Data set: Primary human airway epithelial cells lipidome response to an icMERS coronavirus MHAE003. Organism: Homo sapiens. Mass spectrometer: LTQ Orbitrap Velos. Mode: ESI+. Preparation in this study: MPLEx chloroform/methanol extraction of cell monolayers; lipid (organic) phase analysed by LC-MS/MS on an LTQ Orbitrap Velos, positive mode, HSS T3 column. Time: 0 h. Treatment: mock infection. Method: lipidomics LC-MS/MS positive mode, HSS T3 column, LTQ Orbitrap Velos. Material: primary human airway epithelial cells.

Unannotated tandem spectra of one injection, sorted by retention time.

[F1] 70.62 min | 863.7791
mz	Rel. Int.
95.0853	100
109.1010	68
135.1163	47
289.2532	69
339.2871	66
507.4576	64
525.4648	50
551.4686	41
592.5305	45
807.6666	45

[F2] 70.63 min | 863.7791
mz	Rel. Int.
563.6807	40
564.7709	52
565.7498	41
578.6562	32
590.8436	33
591.7182	47
592.6910	59
808.0239	33
846.1238	55
847.0293	100

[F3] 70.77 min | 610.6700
mz	Rel. Int.
592.0051	100
592.9449	8

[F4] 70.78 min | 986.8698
mz	Rel. Int.
665.8670	13
729.8992	12
913.1322	10
926.2977	12
927.2970	17
951.2462	26
952.1597	15
968.3372	63
969.3068	88
970.2706	100

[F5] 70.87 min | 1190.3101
mz	Rel. Int.
296.3304	15
297.3340	10
352.3928	11
353.3961	9
580.6385	44
581.6412	90
582.6448	47
608.6684	42
609.6722	100
610.6762	45

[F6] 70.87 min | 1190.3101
mz	Rel. Int.
580.8943	50
581.8874	94
582.8812	49
608.9254	51
609.9292	100
610.9036	55
611.5740	2

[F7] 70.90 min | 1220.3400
mz	Rel. Int.
297.3352	2
592.6667	3
608.6685	18
609.6723	62
610.6760	100
611.6791	62
612.6817	17

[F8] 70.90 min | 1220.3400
mz	Rel. Int.
608.9108	18
609.8948	64
610.8785	100
611.8654	68
612.8864	18

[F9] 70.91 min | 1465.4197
mz	Rel. Int.
837.9244	55
863.8556	100
1122.6860	42
1154.2361	43
1200.4255	41
1300.9124	46
1407.5946	53
1432.9026	37
1448.6946	78
1450.9224	42

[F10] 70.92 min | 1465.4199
mz	Rel. Int.
464.7828	58
837.1423	61
863.8977	60
878.6039	64
881.0288	63
1069.7666	51
1420.2258	100
1425.7041	62
1436.0237	93
1447.6774	60

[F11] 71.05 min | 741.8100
mz	Rel. Int.
132.1382	16
133.1416	5
608.6702	3
609.6724	31
610.6762	100

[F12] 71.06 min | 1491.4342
mz	Rel. Int.
628.4306	53
744.0565	54
889.5187	100
932.2552	51
1109.3950	60
1245.9147	72
1390.4174	53
1473.7301	56
1474.5410	59
1475.4220	76

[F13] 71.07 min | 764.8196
mz	Rel. Int.
608.9924	7
623.8925	3
689.9698	9
704.9873	4
706.7448	4
712.1058	11
729.2186	4
730.0594	47
747.0208	45
748.1061	100

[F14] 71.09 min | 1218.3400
mz	Rel. Int.
296.3298	2
608.6687	49
609.6726	100
610.6764	48

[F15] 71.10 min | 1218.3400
mz	Rel. Int.
608.9276	52
609.9088	100
610.8986	51

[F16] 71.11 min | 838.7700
mz	Rel. Int.
537.6892	28
538.6975	61
539.6848	62
552.6714	26
553.7159	26
564.7200	82
565.7093	100
578.7341	43
579.7245	54
822.0369	27

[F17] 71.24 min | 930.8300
mz	Rel. Int.
95.0856	66
97.1008	66
121.1012	63
604.5441	78
605.5306	84
625.5176	69
629.5348	86
630.5445	86
649.5128	100
877.3380	57

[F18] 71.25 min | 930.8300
mz	Rel. Int.
605.7560	20
606.7456	26
625.7611	56
629.8537	15
630.7701	18
631.7685	14
649.7443	100
651.7228	16
913.0480	26
914.0674	71

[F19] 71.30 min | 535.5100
mz	Rel. Int.
295.3328	29
517.7344	100

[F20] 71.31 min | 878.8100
mz	Rel. Int.
566.7371	4
577.7372	29
578.7253	99
579.7188	100
603.7571	9
604.7562	32
605.7617	38
823.0341	5
861.2406	8
862.0140	33

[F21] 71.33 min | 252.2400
mz	Rel. Int.
140.1378	15
153.1905	25
180.2313	100
180.9336	8
195.2503	8

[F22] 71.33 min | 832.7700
mz	Rel. Int.
535.7442	16
547.7650	14
561.7860	46
575.7831	16
576.8165	19
587.8385	15
775.1343	12
814.1758	12
815.2993	100
816.0897	70

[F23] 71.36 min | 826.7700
mz	Rel. Int.
523.7197	2
524.7145	6
525.7009	7
551.7815	25
552.7770	84
553.7664	100
580.8077	5
581.7718	7

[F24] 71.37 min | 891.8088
mz	Rel. Int.
553.7283	48
554.7466	62
571.8337	27
577.8292	32
591.8072	29
592.8422	33
609.8768	30
874.0758	25
875.1443	100
876.0751	35

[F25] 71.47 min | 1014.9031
mz	Rel. Int.
632.3505	13
657.7731	11
951.2063	12
955.0928	21
956.1364	12
956.9934	11
980.3566	17
996.6688	19
997.3383	100
998.3312	50

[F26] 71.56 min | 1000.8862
mz	Rel. Int.
645.6724	14
902.1384	17
925.4426	14
939.9546	15
942.1738	34
957.4634	15
974.3248	22
983.7269	28
984.4116	100
985.3911	14

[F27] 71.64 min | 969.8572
mz	Rel. Int.
649.8726	8
650.8624	21
668.7981	15
669.8282	11
910.0906	9
934.2952	7
935.2185	7
951.3795	34
952.2332	100
953.2186	31

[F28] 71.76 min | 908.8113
mz	Rel. Int.
600.6968	22
623.7114	19
624.7168	46
625.7385	56
626.7291	100
627.7285	34
628.7289	29
651.7289	17
652.7446	48
653.7782	17

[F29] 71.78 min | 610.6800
mz	Rel. Int.
591.9750	100
592.9604	11

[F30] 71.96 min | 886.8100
mz	Rel. Int.
601.7750	34
602.7540	73
603.7101	70
604.7389	18
628.8209	24
629.7378	36
630.8028	19
868.2028	42
869.1309	100
870.1240	56

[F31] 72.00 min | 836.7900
mz	Rel. Int.
141.0355	30
209.7678	30
229.0048	33
348.8547	31
368.2108	33
691.4047	32
730.5869	34
758.6575	36
810.1053	37
836.7905	100

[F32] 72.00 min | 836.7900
mz	Rel. Int.
535.8566	54
536.8734	19
537.7340	78
563.7589	59
565.8502	36
577.8079	24
777.8789	41
781.0995	43
819.1030	92
820.1405	100

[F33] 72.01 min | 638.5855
mz	Rel. Int.
296.3306	24
297.3321	19
324.3622	71
325.3649	71
338.3784	18
352.3933	58
353.3975	98
381.4232	18
619.6925	100
620.6932	45

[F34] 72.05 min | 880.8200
mz	Rel. Int.
553.7076	18
577.7344	26
578.7585	82
579.7611	100
580.7576	78
581.7830	83
605.8104	20
606.7869	85
607.7699	100
864.0992	24

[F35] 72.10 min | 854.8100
mz	Rel. Int.
551.7448	23
552.7325	65
553.7321	63
579.7843	23
580.7886	89
581.7657	100
582.6827	2
609.8840	2

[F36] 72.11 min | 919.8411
mz	Rel. Int.
207.1291	14
365.3530	13
365.8910	13
480.9049	12
549.2877	13
734.2613	16
808.6686	27
857.4311	16
863.5292	12
864.7382	100

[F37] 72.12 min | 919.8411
mz	Rel. Int.
593.5830	18
604.7150	18
605.8098	31
621.9326	25
864.0170	27
864.9877	100
886.0271	19
902.1781	37
903.1556	58
904.1355	38

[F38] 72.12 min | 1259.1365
mz	Rel. Int.
610.8810	79
714.2235	25
781.8004	40
891.0479	29
911.2629	25
1128.7019	24
1186.8350	27
1199.5658	47
1242.5260	100
1251.9340	39

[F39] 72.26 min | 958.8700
mz	Rel. Int.
604.7767	25
605.7794	17
630.7792	33
631.7749	29
632.7863	31
657.8264	36
658.8246	89
659.8304	60
941.1218	71
942.1183	100

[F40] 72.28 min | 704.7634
mz	Rel. Int.
184.2017	10
579.4749	8
644.7241	6
646.7626	4
658.9421	5
669.0990	6
669.9546	10
686.0212	14
686.9880	63
687.9820	100

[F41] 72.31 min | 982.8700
mz	Rel. Int.
603.7733	20
629.8008	10
655.8370	12
657.8444	18
658.8509	10
683.8552	56
685.8607	9
948.1532	13
965.2378	15
966.1556	100

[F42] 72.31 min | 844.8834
mz	Rel. Int.
184.0982	6
588.7982	7
608.9372	100
659.8452	28
785.1146	4
789.0840	14
810.1926	9
813.2528	3
827.1302	55
828.1978	29

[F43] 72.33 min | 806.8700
mz	Rel. Int.
549.6930	4
550.7485	9
732.2207	8
744.1017	6
747.6870	7
754.2196	9
771.4105	4
772.1948	28
789.0093	56
790.0685	100

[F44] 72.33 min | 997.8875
mz	Rel. Int.
106.9195	27
344.2048	27
397.9476	29
447.4577	27
471.0547	28
529.1971	32
680.1439	32
712.8304	31
745.5052	100
980.0251	36

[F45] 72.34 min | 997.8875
mz	Rel. Int.
678.9547	12
745.7554	11
746.9003	11
938.2802	9
940.2792	22
962.2866	14
966.4064	8
979.4570	38
980.3379	100
981.2236	28

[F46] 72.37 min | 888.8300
mz	Rel. Int.
95.0849	99
109.1017	100
278.1866	71
299.0847	69
412.0117	67
470.5569	79
505.0664	68
540.2722	72
600.6600	75
610.4371	68

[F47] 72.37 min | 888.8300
mz	Rel. Int.
564.7006	12
565.7151	8
603.7356	50
604.7463	100
605.7468	98
606.8144	19
832.0966	6
870.1757	9
871.2507	36
872.0956	53

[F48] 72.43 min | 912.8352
mz	Rel. Int.
562.7440	8
579.8417	8
590.7465	9
629.7821	88
630.7613	44
631.7736	8
657.8008	21
895.3560	18
896.1902	60
897.1033	100

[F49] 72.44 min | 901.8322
mz	Rel. Int.
95.0857	4
97.1015	5
109.1014	4
123.1165	4
137.1322	3
184.0731	100
185.0768	10
263.8033	2
318.2926	3
606.3665	3

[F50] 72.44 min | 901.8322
mz	Rel. Int.
602.6627	11
604.7340	17
617.8897	10
619.8274	10
645.8436	11
842.2863	12
873.1924	11
883.1793	59
884.2450	100
885.1127	33

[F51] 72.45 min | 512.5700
mz	Rel. Int.
96.8845	2
149.8737	2
238.8391	2
240.0867	2
340.3795	3
356.3880	22
357.3917	100
358.3949	90

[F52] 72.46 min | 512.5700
mz	Rel. Int.
327.2931	2
359.1021	100
360.3392	5
424.8370	2
452.4597	2
494.9330	7
495.6591	9

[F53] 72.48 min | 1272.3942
mz	Rel. Int.
324.3619	10
325.3654	7
352.3926	9
353.3958	7
618.6907	4
619.6909	7
620.6939	3
636.7000	55
637.7044	100
638.7076	50

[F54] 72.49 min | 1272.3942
mz	Rel. Int.
636.9984	57
637.9578	100
638.9084	47
639.7993	2

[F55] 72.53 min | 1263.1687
mz	Rel. Int.
405.4790	31
624.7549	35
651.8101	33
653.8284	25
731.7687	35
768.0337	31
783.7740	28
1190.4858	43
1221.2069	29
1246.3976	100

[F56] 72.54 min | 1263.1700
mz	Rel. Int.
501.2023	21
652.7515	28
703.0195	22
937.4080	21
981.2374	30
1039.0175	28
1203.6490	54
1233.2322	30
1245.6323	100
1246.3022	31

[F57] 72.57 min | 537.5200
mz	Rel. Int.
113.1168	8
123.1291	8
141.1834	10
183.2043	6
281.3333	100
282.2867	31
406.7101	10
504.2629	14
520.1405	54
520.9201	14

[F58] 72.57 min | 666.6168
mz	Rel. Int.
352.6649	12
367.4554	11
370.4330	22
576.9530	28
605.9401	12
610.7907	31
647.9775	61
649.0157	100
649.7870	69
650.7224	12

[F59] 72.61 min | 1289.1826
mz	Rel. Int.
366.7880	74
588.7516	36
681.9296	29
729.7144	41
952.4296	39
968.0938	33
1148.3931	52
1177.9697	32
1181.2688	70
1230.4509	100

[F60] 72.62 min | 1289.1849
mz	Rel. Int.
587.7931	39
640.1207	27
680.9257	45
686.7966	35
846.3282	24
1049.1167	21
1157.4933	31
1206.0546	22
1254.0249	22
1271.5918	100
